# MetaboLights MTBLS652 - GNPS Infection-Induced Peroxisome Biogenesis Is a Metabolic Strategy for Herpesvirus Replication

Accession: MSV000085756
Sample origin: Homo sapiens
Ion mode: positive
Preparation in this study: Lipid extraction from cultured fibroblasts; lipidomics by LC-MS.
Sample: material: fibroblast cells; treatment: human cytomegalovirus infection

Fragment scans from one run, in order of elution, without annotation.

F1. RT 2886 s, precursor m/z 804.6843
787.2299 (131), 786.5150 (999), 770.3275 (382), 761.4637 (91), 759.3728 (108), 758.7059 (145), 757.8880 (142), 689.2429 (147), 683.5887 (148), 629.4417 (124), 605.1205 (87), 592.2815 (88), 550.2096 (155), 548.8633 (122), 505.1362 (85), 488.7386 (142), 354.9928 (153), 281.0852 (145)

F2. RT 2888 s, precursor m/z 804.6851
787.1138 (149), 786.5348 (999), 770.3664 (195), 758.4008 (386), 757.8737 (354), 745.2137 (102), 723.4573 (109), 697.6166 (104), 687.0728 (198), 674.0372 (114), 663.4701 (437), 619.3594 (369), 589.1157 (95), 576.2917 (118), 432.4712 (124), 390.1976 (138), 382.9668 (94), 264.1206 (144)

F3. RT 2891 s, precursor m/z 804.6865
787.3239 (182), 786.5114 (999), 785.7808 (387), 771.0421 (151), 758.3162 (271), 737.8492 (240), 713.8961 (156), 663.7057 (534), 662.2570 (142), 645.8112 (174), 605.3556 (229), 548.7897 (196), 520.3760 (198), 502.5482 (288), 436.3237 (331), 428.6559 (204), 359.3794 (148), 267.1543 (182)

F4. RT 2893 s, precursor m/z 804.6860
786.4078 (999), 758.7193 (75), 751.2889 (96), 738.1111 (106), 723.6710 (156), 689.1426 (94), 687.4719 (108), 663.4301 (389), 619.6196 (67), 618.9627 (163), 605.6302 (77), 559.6218 (77), 548.5053 (122), 538.2090 (148), 488.8718 (72), 415.0779 (162), 354.9993 (106), 285.2906 (84)

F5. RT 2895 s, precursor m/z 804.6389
786.7743 (405), 786.1954 (999), 770.9650 (223), 770.1627 (495), 757.9142 (530), 710.1104 (114), 705.3340 (186), 689.3166 (268), 673.7084 (162), 663.4354 (944), 660.2450 (229), 609.4997 (128), 605.4785 (166), 549.2045 (196), 510.7036 (133), 491.9447 (106), 488.9316 (504), 354.7962 (113)

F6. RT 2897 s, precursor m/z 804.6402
786.4952 (999), 770.5994 (460), 770.0425 (110), 760.2078 (158), 758.3984 (310), 663.7740 (154), 663.2618 (857), 629.5309 (142), 622.8633 (115), 619.2328 (278), 605.4970 (259), 549.6154 (178), 493.3852 (120), 489.0367 (521), 488.5327 (154), 482.2089 (81), 400.9636 (87), 355.0417 (76)

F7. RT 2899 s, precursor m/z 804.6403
786.7253 (999), 785.9608 (300), 770.4877 (506), 758.1487 (557), 742.0259 (115), 740.6850 (87), 723.1592 (124), 715.9395 (96), 688.8949 (96), 682.9414 (91), 663.4955 (940), 662.8791 (412), 661.5381 (158), 622.6204 (101), 619.5933 (131), 576.2853 (112), 448.8729 (100), 327.8737 (107)

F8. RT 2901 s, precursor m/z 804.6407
787.1179 (154), 786.3956 (325), 770.7421 (239), 758.3796 (999), 757.7587 (210), 741.0321 (48), 730.0000 (32), 716.7500 (39), 709.2782 (52), 690.0000 (33), 689.4150 (84), 663.3212 (983), 662.7947 (51), 548.1161 (79), 488.6752 (314), 414.8840 (62), 392.1481 (153), 326.7684 (67)

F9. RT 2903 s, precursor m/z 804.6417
786.8349 (123), 786.1274 (393), 770.4949 (78), 758.2838 (864), 720.6921 (65), 716.4302 (105), 705.2115 (52), 696.1240 (68), 686.8164 (92), 663.3163 (999), 619.6105 (65), 594.2057 (58), 548.8560 (137), 532.0269 (51), 515.9470 (65), 512.1120 (49), 488.9041 (78), 392.1715 (60)

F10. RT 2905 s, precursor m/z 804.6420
787.1104 (131), 786.5316 (106), 785.9232 (99), 770.5016 (62), 758.8246 (62), 758.1921 (411), 731.5762 (47), 689.3234 (96), 663.3765 (999), 619.4065 (55), 605.4215 (108), 548.7249 (73)

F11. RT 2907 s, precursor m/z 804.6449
786.4424 (164), 768.9224 (50), 758.3652 (389), 689.3789 (97), 663.3654 (999), 619.4134 (59), 603.5388 (33), 514.8320 (33), 488.8766 (66), 414.7262 (31), 355.3712 (37)

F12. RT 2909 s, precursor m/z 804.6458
786.8527 (40), 786.2780 (146), 758.1309 (526), 743.4986 (36), 708.1418 (41), 663.8893 (47), 663.2886 (999), 605.4283 (47)
